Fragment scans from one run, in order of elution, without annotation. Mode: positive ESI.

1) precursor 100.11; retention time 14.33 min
Mass | rel. int.
---: | ---:
55.0547 | 39
58.0651 | 4
72.0811 | 38
83.0858 | 7
100.1123 | 100

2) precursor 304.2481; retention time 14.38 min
Mass | rel. int.
---: | ---:
53.0025 | 5
55.0544 | 14
67.0544 | 1
69.0700 | 81
71.0492 | 2
83.0851 | 3
111.1164 | 100
199.1683 | 11

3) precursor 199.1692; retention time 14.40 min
Mass | rel. int.
---: | ---:
53.0026 | 10
53.0389 | 1
55.0548 | 18
57.0700 | 1
69.0700 | 100
71.0492 | 2
74.0964 | 2
83.0858 | 3
111.1163 | 64
163.0892 | 2

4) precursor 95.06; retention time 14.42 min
Mass | rel. int.
---: | ---:
53.9978 | 100
54.0343 | 53
68.0496 | 8
95.0600 | 48

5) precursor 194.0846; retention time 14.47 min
Mass | rel. int.
---: | ---:
56.0497 | 9
59.0493 | 9
65.0391 | 5
71.0730 | 9
72.0810 | 38
92.0496 | 11
106.0650 | 7
107.0729 | 100
108.0804 | 7
123.0107 | 9
194.0846 | 62

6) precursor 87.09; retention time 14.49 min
Mass | rel. int.
---: | ---:
53.0391 | 12
58.0656 | 6
70.0650 | 100
87.0920 | 15

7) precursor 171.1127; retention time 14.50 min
Mass | rel. int.
---: | ---:
55.0547 | 10
56.0497 | 2
57.0573 | 5
72.0446 | 26
72.0804 | 8
83.0858 | 2
84.0809 | 8
89.0707 | 13
100.1115 | 8
108.0804 | 10
111.0919 | 4
125.1077 | 100
126.0916 | 2
135.0454 | 2
159.1328 | 2
160.8371 | 2
171.1133 | 79

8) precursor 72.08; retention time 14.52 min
Mass | rel. int.
---: | ---:
53.0389 | 1
55.0547 | 31
56.0497 | 3
57.0578 | 17
72.0810 | 100

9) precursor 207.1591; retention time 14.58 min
Mass | rel. int.
---: | ---:
53.9247 | 4
55.0546 | 10
57.0701 | 36
89.0596 | 100
101.0964 | 11
110.0860 | 5
120.8703 | 5
133.0858 | 11
144.9284 | 5
151.0976 | 9

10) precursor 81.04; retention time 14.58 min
Mass | rel. int.
---: | ---:
53.9977 | 34
54.0343 | 100

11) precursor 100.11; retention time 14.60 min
Mass | rel. int.
---: | ---:
55.0547 | 44
72.0812 | 29
83.0858 | 15
100.1124 | 100

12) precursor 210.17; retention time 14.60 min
Mass | rel. int.
---: | ---:
59.0495 | 100
117.0907 | 24
128.9543 | 21
193.1426 | 7

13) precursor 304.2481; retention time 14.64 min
Mass | rel. int.
---: | ---:
53.0027 | 6
55.0547 | 11
69.0700 | 76
83.0851 | 3
111.1163 | 100
199.1684 | 12

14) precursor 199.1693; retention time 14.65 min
Mass | rel. int.
---: | ---:
53.0026 | 8
55.0544 | 16
58.9621 | 1
69.0700 | 100
70.0649 | 1
70.0911 | 1
71.0492 | 3
83.0851 | 2
84.0810 | 3
111.1164 | 66
125.1077 | 3
158.1549 | 2

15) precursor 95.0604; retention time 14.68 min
Mass | rel. int.
---: | ---:
53.9977 | 100
54.0343 | 45
68.0496 | 14
95.0600 | 88

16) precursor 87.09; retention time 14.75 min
Mass | rel. int.
---: | ---:
53.0390 | 10
58.0656 | 7
70.0650 | 100
87.0919 | 16

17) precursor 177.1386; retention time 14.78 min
Mass | rel. int.
---: | ---:
82.0645 | 3
84.0811 | 23
94.0650 | 100
96.0443 | 1
120.0802 | 17
134.0968 | 4
177.1382 | 46

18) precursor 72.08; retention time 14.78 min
Mass | rel. int.
---: | ---:
53.0389 | 1
55.0547 | 32
56.0498 | 1
57.0574 | 20
72.0810 | 100

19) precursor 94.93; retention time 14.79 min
Mass | rel. int.
---: | ---:
53.9978 | 100
54.0343 | 49
68.0496 | 25
94.9292 | 8

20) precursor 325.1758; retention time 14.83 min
Mass | rel. int.
---: | ---:
69.0334 | 3
80.0491 | 39
82.0652 | 1
84.0809 | 41
85.0285 | 3
97.0285 | 1
106.0650 | 14
117.0582 | 2
120.0814 | 3
121.0545 | 1
130.0656 | 2
132.0809 | 5
160.9009 | 2
163.1226 | 100
193.0967 | 7
258.0388 | 1
273.9365 | 1
325.1773 | 7

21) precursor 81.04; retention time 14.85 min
Mass | rel. int.
---: | ---:
53.9977 | 33
54.0343 | 100

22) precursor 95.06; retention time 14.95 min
Mass | rel. int.
---: | ---:
53.9978 | 87
54.0342 | 29
68.0496 | 19
69.9688 | 4
95.0601 | 100

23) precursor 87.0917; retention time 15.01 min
Mass | rel. int.
---: | ---:
53.0390 | 11
58.0655 | 7
70.0650 | 100
87.0918 | 16

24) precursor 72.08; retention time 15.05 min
Mass | rel. int.
---: | ---:
53.0389 | 3
55.0547 | 31
56.0498 | 2
57.0574 | 20
65.9897 | 1
72.0810 | 100

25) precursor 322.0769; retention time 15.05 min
Mass | rel. int.
---: | ---:
56.0499 | 35
68.9970 | 25
84.0444 | 100
85.0286 | 11
102.0547 | 10
120.0440 | 12
130.0502 | 19
152.0338 | 8
166.0507 | 18
174.0400 | 20
176.0343 | 11
194.0445 | 47
212.0553 | 44
222.0389 | 10
240.0487 | 33
258.0623 | 31
276.0735 | 6
316.6825 | 6

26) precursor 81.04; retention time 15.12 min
Mass | rel. int.
---: | ---:
53.9977 | 14
54.0343 | 100
74.8941 | 7

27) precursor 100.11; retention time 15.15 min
Mass | rel. int.
---: | ---:
55.0544 | 34
70.0649 | 3
72.0806 | 35
83.0851 | 15
100.1125 | 100

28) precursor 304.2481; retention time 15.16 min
Mass | rel. int.
---: | ---:
53.0024 | 5
55.0544 | 10
69.0700 | 72
71.0492 | 2
83.0851 | 3
111.1164 | 100
199.1686 | 11

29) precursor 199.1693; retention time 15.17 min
Mass | rel. int.
---: | ---:
53.0023 | 8
55.0544 | 16
57.0700 | 1
58.0651 | 1
69.0700 | 100
71.0492 | 1
83.0851 | 2
84.0810 | 1
111.1164 | 63
125.0467 | 1
199.1687 | 2

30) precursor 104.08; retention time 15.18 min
Mass | rel. int.
---: | ---:
58.0655 | 26
62.0602 | 81
86.0718 | 4
87.0557 | 26
104.0823 | 100

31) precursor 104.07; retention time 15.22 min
Mass | rel. int.
---: | ---:
58.0655 | 29
62.0602 | 100
86.0604 | 8
87.0548 | 41

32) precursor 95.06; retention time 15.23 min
Mass | rel. int.
---: | ---:
53.9978 | 100
54.0344 | 38
68.0496 | 11
89.9236 | 5
95.0600 | 85

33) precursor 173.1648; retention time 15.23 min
Mass | rel. int.
---: | ---:
69.0699 | 9
71.0492 | 9
72.0804 | 2
84.9468 | 2
86.0967 | 100
156.1386 | 25
173.1651 | 43

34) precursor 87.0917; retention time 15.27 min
Mass | rel. int.
---: | ---:
53.0390 | 12
58.0657 | 7
70.0650 | 100
87.0919 | 14

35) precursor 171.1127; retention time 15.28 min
Mass | rel. int.
---: | ---:
55.0543 | 4
57.0573 | 10
58.0651 | 2
72.0446 | 23
72.0804 | 2
83.0851 | 4
84.0802 | 4
89.0707 | 11
100.1124 | 5
100.9250 | 2
108.0804 | 5
111.0908 | 10
113.1080 | 2
120.0028 | 2
125.1076 | 100
130.1585 | 3
154.0848 | 4
171.1130 | 79

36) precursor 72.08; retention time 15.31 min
Mass | rel. int.
---: | ---:
50.9454 | 1
53.0389 | 1
55.0547 | 38
56.0497 | 3
57.0578 | 20
72.0810 | 100

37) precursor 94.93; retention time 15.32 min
Mass | rel. int.
---: | ---:
53.9978 | 100
54.0342 | 45
68.0496 | 23
94.9292 | 66

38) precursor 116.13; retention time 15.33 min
Mass | rel. int.
---: | ---:
58.0656 | 100
59.0731 | 48
72.0810 | 4
84.0809 | 2

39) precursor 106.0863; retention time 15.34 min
Mass | rel. int.
---: | ---:
58.0655 | 7
60.0443 | 6
70.0650 | 94
72.0804 | 6
73.0040 | 5
74.0965 | 100
88.0753 | 73
106.0865 | 65

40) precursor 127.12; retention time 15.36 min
Mass | rel. int.
---: | ---:
58.0651 | 9
84.0809 | 100
127.1226 | 14

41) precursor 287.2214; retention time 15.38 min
Mass | rel. int.
---: | ---:
53.0023 | 7
55.0547 | 11
56.8905 | 4
69.0701 | 92
72.0648 | 3
83.0858 | 4
97.0893 | 4
111.1165 | 100
138.9988 | 4
200.8400 | 5

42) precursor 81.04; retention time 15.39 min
Mass | rel. int.
---: | ---:
53.9977 | 24
54.0344 | 100

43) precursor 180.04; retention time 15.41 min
Mass | rel. int.
---: | ---:
53.0389 | 2
56.9651 | 100
73.9961 | 2
97.9911 | 10
105.0335 | 11
116.0021 | 18

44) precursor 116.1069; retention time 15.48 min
Mass | rel. int.
---: | ---:
58.0652 | 41
59.0732 | 20
84.0810 | 1
97.9644 | 1
116.1067 | 100

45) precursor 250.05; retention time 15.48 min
Mass | rel. int.
---: | ---:
60.0810 | 11
87.9109 | 4
89.9204 | 4
95.9640 | 4
104.1065 | 100
160.9668 | 10
250.0514 | 33

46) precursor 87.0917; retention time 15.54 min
Mass | rel. int.
---: | ---:
53.0390 | 11
58.0655 | 6
70.0650 | 100
87.0918 | 13

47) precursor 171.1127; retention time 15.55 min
Mass | rel. int.
---: | ---:
55.0543 | 13
57.0574 | 10
72.0446 | 26
72.0811 | 3
80.8741 | 2
83.0600 | 2
83.0851 | 3
84.0810 | 8
89.0708 | 9
98.8692 | 2
100.1116 | 5
108.0805 | 10
111.0920 | 10
113.1069 | 4
125.1077 | 100
130.1586 | 2
154.0867 | 2
171.1134 | 79

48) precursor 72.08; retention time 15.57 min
Mass | rel. int.
---: | ---:
53.0389 | 1
55.0547 | 28
56.0498 | 1
57.0574 | 16
62.8943 | 1
72.0810 | 100

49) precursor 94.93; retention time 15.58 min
Mass | rel. int.
---: | ---:
53.9977 | 100
54.0342 | 44
55.9762 | 5
68.0496 | 31
94.9291 | 66

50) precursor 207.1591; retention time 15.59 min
Mass | rel. int.
---: | ---:
55.0547 | 13
57.0700 | 34
89.0597 | 100
94.0649 | 7
101.0964 | 26
103.9454 | 5
133.0859 | 11
151.0977 | 7

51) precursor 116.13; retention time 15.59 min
Mass | rel. int.
---: | ---:
58.0656 | 100
59.0732 | 56
70.0655 | 1
72.0805 | 6
73.0839 | 2
84.0810 | 4
101.0839 | 1

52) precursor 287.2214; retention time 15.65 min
Mass | rel. int.
---: | ---:
53.0027 | 4
55.0543 | 18
69.0701 | 100
111.1164 | 96

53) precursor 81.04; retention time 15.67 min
Mass | rel. int.
---: | ---:
53.9977 | 26
54.0343 | 100

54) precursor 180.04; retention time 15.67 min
Mass | rel. int.
---: | ---:
56.9652 | 100
82.0906 | 2
89.0922 | 2
97.9911 | 12
105.0334 | 10
116.0024 | 20
142.1251 | 3
169.0789 | 2
177.2300 | 2

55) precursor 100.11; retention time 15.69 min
Mass | rel. int.
---: | ---:
55.0548 | 35
72.0811 | 32
83.0858 | 7
100.1124 | 100

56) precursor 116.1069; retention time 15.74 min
Mass | rel. int.
---: | ---:
56.0577 | 1
58.0656 | 42
59.0732 | 20
70.0655 | 1
72.0804 | 4
73.0839 | 2
84.0810 | 1
98.0960 | 1
101.0829 | 1
116.1067 | 100

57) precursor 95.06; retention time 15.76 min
Mass | rel. int.
---: | ---:
53.9977 | 72
54.0342 | 51
68.0496 | 23
78.9419 | 6
95.0600 | 100

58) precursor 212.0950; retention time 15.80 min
Mass | rel. int.
---: | ---:
53.0023 | 2
58.0653 | 15
59.0495 | 3
70.0649 | 1
72.0806 | 11
88.0756 | 5
90.0914 | 7
123.0109 | 10
141.0210 | 1
166.0527 | 1
168.0679 | 4
212.0958 | 100

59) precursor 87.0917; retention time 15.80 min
Mass | rel. int.
---: | ---:
53.0390 | 12
58.0655 | 6
70.0649 | 100
87.0918 | 17

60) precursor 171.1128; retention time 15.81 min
Mass | rel. int.
---: | ---:
55.0547 | 10
57.0573 | 9
72.0445 | 27
72.0810 | 5
83.0599 | 3
83.0858 | 5
84.0809 | 10
89.0707 | 12
100.1115 | 2
108.0804 | 4
111.0919 | 12
125.1076 | 100
139.0859 | 2
154.0848 | 3
171.1132 | 94

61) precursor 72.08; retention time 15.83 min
Mass | rel. int.
---: | ---:
53.0389 | 1
55.0547 | 31
56.0498 | 1
57.0578 | 17
72.0810 | 100

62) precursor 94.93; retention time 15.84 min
Mass | rel. int.
---: | ---:
53.9978 | 100
54.0342 | 47
57.0128 | 7
68.0496 | 10
94.9292 | 45

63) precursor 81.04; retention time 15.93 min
Mass | rel. int.
---: | ---:
53.9977 | 25
54.0343 | 100
60.0231 | 5

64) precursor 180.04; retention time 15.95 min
Mass | rel. int.
---: | ---:
56.9652 | 100
59.8998 | 2
97.9911 | 11
105.0335 | 12
116.0022 | 15
134.0124 | 4

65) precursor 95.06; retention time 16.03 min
Mass | rel. int.
---: | ---:
53.9978 | 100
54.0343 | 55
68.0496 | 16
75.0727 | 7
95.0601 | 94

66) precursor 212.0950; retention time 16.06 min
Mass | rel. int.
---: | ---:
53.0023 | 1
58.0652 | 17
59.0496 | 3
70.0649 | 2
72.0807 | 12
88.0756 | 5
90.0915 | 9
123.0109 | 14
141.0210 | 1
168.0682 | 5
212.0958 | 100

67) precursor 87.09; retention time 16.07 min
Mass | rel. int.
---: | ---:
53.0390 | 13
58.0656 | 6
70.0650 | 100
87.0919 | 16

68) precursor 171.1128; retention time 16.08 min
Mass | rel. int.
---: | ---:
55.0546 | 14
57.0573 | 6
58.0655 | 2
70.0032 | 2
72.0444 | 28
72.0810 | 5
83.0858 | 3
84.0809 | 14
89.0707 | 12
100.1124 | 4
108.0801 | 16
111.0908 | 7
113.1080 | 3
125.1073 | 100
142.0865 | 3
171.1130 | 83

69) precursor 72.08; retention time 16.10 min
Mass | rel. int.
---: | ---:
51.0014 | 1
51.9098 | 1
53.0389 | 1
55.0547 | 33
56.0498 | 3
57.0014 | 1
57.0574 | 21
72.0810 | 100

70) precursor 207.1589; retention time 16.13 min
Mass | rel. int.
---: | ---:
55.0547 | 8
57.0700 | 29
80.1021 | 4
89.0595 | 100
91.0601 | 5
101.0964 | 8
132.9505 | 5
133.0858 | 11
145.1222 | 6
151.0976 | 9

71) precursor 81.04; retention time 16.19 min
Mass | rel. int.
---: | ---:
53.9977 | 32
54.0342 | 100

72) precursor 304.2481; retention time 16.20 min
Mass | rel. int.
---: | ---:
53.0024 | 6
55.0544 | 12
69.0700 | 78
71.0492 | 1
83.0851 | 3
111.1164 | 100
199.1684 | 11

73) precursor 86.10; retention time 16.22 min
Mass | rel. int.
---: | ---:
56.0498 | 16
69.0699 | 3
71.0731 | 70
86.0960 | 100

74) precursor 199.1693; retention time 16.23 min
Mass | rel. int.
---: | ---:
50.9189 | 1
53.0026 | 7
55.0545 | 14
68.0496 | 1
69.0701 | 100
71.0492 | 2
83.0858 | 2
84.0810 | 3
90.0005 | 1
111.1165 | 58
125.1077 | 2
135.0052 | 1

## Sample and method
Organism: Homo sapiens
MS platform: Q Exactive
Run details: method: pHILIC, Q Exactive, positive mode MS/MS; smoking: Smoker; extract: chloroform/methanol/water (1:3:1); material: urine; clinical group: resistant hypertension patients
Dataset: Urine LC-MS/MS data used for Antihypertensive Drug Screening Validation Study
